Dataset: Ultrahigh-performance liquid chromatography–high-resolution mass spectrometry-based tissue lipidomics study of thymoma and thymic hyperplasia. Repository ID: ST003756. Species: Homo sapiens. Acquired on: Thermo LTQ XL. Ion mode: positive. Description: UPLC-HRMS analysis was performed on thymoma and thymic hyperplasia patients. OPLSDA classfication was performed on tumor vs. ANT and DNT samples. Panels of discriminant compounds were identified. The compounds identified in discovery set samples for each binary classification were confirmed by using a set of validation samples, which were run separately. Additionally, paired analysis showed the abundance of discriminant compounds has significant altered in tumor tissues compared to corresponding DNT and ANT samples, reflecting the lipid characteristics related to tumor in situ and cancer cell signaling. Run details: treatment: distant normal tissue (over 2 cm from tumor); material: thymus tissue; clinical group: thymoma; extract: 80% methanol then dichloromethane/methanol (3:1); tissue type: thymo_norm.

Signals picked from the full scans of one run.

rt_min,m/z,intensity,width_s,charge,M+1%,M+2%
16.87,102.869,2.8e4,8,-,-,-
16.87,891.737,1.2e4,7,1,50,-
16.87,195.122,1.1e4,14,-,-,-
16.87,102.128,8.2e3,4,-,-,-
16.87,105.871,7.0e3,4,-,-,-
16.87,808.763,6.4e3,8,-,-,-
16.87,162.148,5.4e3,9,-,-,-
16.87,516.423,5.4e3,10,-,-,-
16.87,244.190,4.5e3,9,-,-,-
16.87,598.574,4.4e3,5,-,-,-
16.87,544.455,4.2e3,8,-,-,-
16.87,894.752,3.7e3,4,-,-,-
16.87,920.307,3.7e3,5,-,-,-
16.87,388.341,3.6e3,9,-,-,-
16.87,228.990,3.5e3,7,-,-,-
16.87,892.793,3.3e3,7,-,-,-
16.89,221.059,2.8e4,11,-,-,-
16.89,929.752,1.1e4,6,1,52,-
16.89,187.126,7.5e3,10,-,-,-
16.89,158.964,7.4e3,9,-,-,-
16.89,826.773,6.6e3,6,-,-,-
16.89,141.113,6.5e3,9,-,-,-
16.89,801.692,3.7e3,4,-,-,-
16.89,766.726,3.6e3,7,-,-,-
16.90,115.122,5.2e3,9,-,-,-
16.90,124.038,3.6e3,9,-,-,-
16.92,113.107,6.1e3,9,-,-,-
16.92,250.972,3.7e3,8,-,-,-
16.95,852.790,2.8e4,12,-,-,-
16.95,822.715,2.2e4,7,1,66,-
16.95,827.707,1.4e4,14,-,-,-
16.95,869.699,1.2e4,12,-,-,-
16.95,877.772,9.3e3,7,-,-,-
16.97,901.758,6.6e4,8,-,-,-
16.97,848.728,5.2e4,8,1,59,-
16.97,196.746,4.5e4,5,-,-,-
16.97,901.862,4.4e4,3,-,-,-
16.97,849.812,4.3e4,8,-,-,-
16.97,198.628,2.3e4,6,-,-,-
16.97,848.709,2.3e4,7,-,-,-
16.97,874.970,1.7e4,7,-,-,-
16.97,874.452,1.1e4,5,-,-,-
16.97,848.648,1.1e4,5,-,-,-
16.97,901.046,8.6e3,5,-,-,-
16.97,836.784,8.5e3,7,-,-,-
16.98,895.712,4.1e4,10,-,-,-
16.98,273.493,4.0e4,8,-,-,-
16.98,225.203,3.6e4,7,2,28,-
16.98,921.726,3.2e4,10,1,62,-
16.98,874.988,2.8e4,5,1,65,-
16.98,794.509,2.4e4,6,-,-,-
16.98,875.627,2.2e4,4,-,-,-
16.98,858.761,1.4e4,7,-,-,-
16.98,874.488,1.4e4,4,-,-,-
16.98,875.071,1.3e4,8,-,-,-
16.98,938.812,1.2e4,9,-,-,-
16.98,221.915,1.2e4,7,-,-,-
16.98,222.038,1.0e4,5,-,-,-
16.98,603.493,9.3e3,8,-,-,-
17.00,901.837,6.0e4,12,-,-,-
17.00,196.749,5.3e4,5,-,-,-
17.00,875.705,5.2e4,8,1,23,-
17.00,218.699,5.1e4,7,2,21,-
17.00,877.819,5.1e4,4,-,-,-
17.00,901.886,3.8e4,8,1,38,-
17.00,283.741,3.4e4,9,-,-,-
17.00,901.715,3.2e4,6,1,49,-
17.00,218.950,2.9e4,6,-,-,-
17.00,874.570,2.5e4,5,3,182,-
17.00,875.917,2.4e4,6,-,-,-
17.00,429.349,2.3e4,6,-,-,-
17.00,225.453,2.2e4,7,-,-,-
17.00,618.260,1.9e4,6,-,-,-
17.00,212.195,1.9e4,8,-,-,-
17.00,966.030,1.7e4,5,-,-,-
17.00,942.827,1.6e4,4,-,-,-
17.00,839.737,1.4e4,9,-,-,-
17.00,941.826,1.4e4,8,-,-,-
17.00,874.501,1.4e4,4,2,115,-
17.00,875.039,1.4e4,5,-,-,-
17.00,1142.252,1.3e4,4,-,-,-
17.00,901.633,1.2e4,4,-,-,-
17.00,828.711,1.0e4,10,-,-,-
17.00,855.729,9.8e3,7,-,-,-
17.00,222.043,7.9e3,6,-,-,-
17.00,104.114,6.4e3,16,-,-,-
17.01,954.845,6.9e4,13,1,68,-
17.01,198.633,3.1e4,5,-,-,-
17.01,875.674,3.1e4,4,-,-,-
17.01,874.581,2.9e4,4,3,154,-
17.01,903.843,2.1e4,6,-,-,-
17.01,900.587,2.1e4,6,3,149,-
17.01,875.929,1.8e4,5,-,-,-
17.01,874.542,1.6e4,7,3,200,-
17.01,198.624,1.5e4,6,-,-,-
17.01,875.056,1.5e4,5,-,-,-
17.01,241.510,1.3e4,4,-,-,-
17.01,218.824,1.3e4,7,-,-,-
17.01,952.808,1.3e4,10,-,-,-
17.01,874.526,1.2e4,8,2,128,-
